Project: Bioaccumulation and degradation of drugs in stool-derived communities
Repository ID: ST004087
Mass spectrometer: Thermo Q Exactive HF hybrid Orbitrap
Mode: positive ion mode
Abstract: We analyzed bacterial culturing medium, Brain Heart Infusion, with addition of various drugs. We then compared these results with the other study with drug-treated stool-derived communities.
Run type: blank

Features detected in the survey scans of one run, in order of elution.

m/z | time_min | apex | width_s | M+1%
213.215 | 1.74 | 6.5e4 | 23 | -
282.911 | 1.74 | 6.3e4 | 7 | -
181.133 | 1.74 | 5.0e4 | 3 | -
110.522 | 1.75 | 3.0e5 | 10 | -
216.095 | 1.75 | 1.7e5 | 24 | -
113.071 | 1.75 | 1.6e5 | 48 | -
197.129 | 1.75 | 1.6e5 | 36 | -
102.124 | 1.75 | 1.2e5 | 4 | -
306.902 | 1.75 | 8.6e4 | 16 | -
364.798 | 1.75 | 7.9e4 | 13 | -
140.126 | 1.75 | 7.7e4 | 8 | -
226.180 | 1.75 | 6.1e4 | 3 | -
196.186 | 1.75 | 6.0e4 | 4 | -
112.095 | 1.75 | 5.6e4 | 11 | -
198.177 | 1.75 | 1.8e5 | 17 | -
303.904 | 1.75 | 1.2e5 | 17 | -
102.066 | 1.75 | 1.2e5 | 4 | -
175.138 | 1.75 | 1.2e5 | 2 | -
160.973 | 1.75 | 1.0e5 | 14 | -
95.061 | 1.75 | 9.5e4 | 16 | -
159.030 | 1.75 | 9.0e4 | 17 | -
95.086 | 1.75 | 8.3e4 | 21 | -
159.121 | 1.75 | 8.3e4 | 59 | -
107.518 | 1.75 | 8.0e4 | 17 | -
159.149 | 1.75 | 7.8e4 | 27 | -
235.169 | 1.75 | 6.9e4 | 5 | -
103.134 | 1.75 | 6.6e4 | 3 | -
149.082 | 1.75 | 6.5e4 | 4 | -
174.185 | 1.75 | 6.0e4 | 3 | -
150.128 | 1.75 | 4.4e4 | 5 | -
125.107 | 1.76 | 3.5e5 | 17 | -
101.116 | 1.76 | 2.6e5 | 3 | -
288.891 | 1.76 | 1.6e5 | 6 | -
258.037 | 1.76 | 1.6e5 | 2 | -
218.212 | 1.76 | 1.5e5 | 7 | -
318.792 | 1.76 | 9.3e4 | 18 | -
139.087 | 1.76 | 8.9e4 | 37 | -
196.048 | 1.76 | 7.6e4 | 3 | -
125.096 | 1.76 | 6.8e4 | 3 | -
401.207 | 1.76 | 6.2e4 | 2 | -
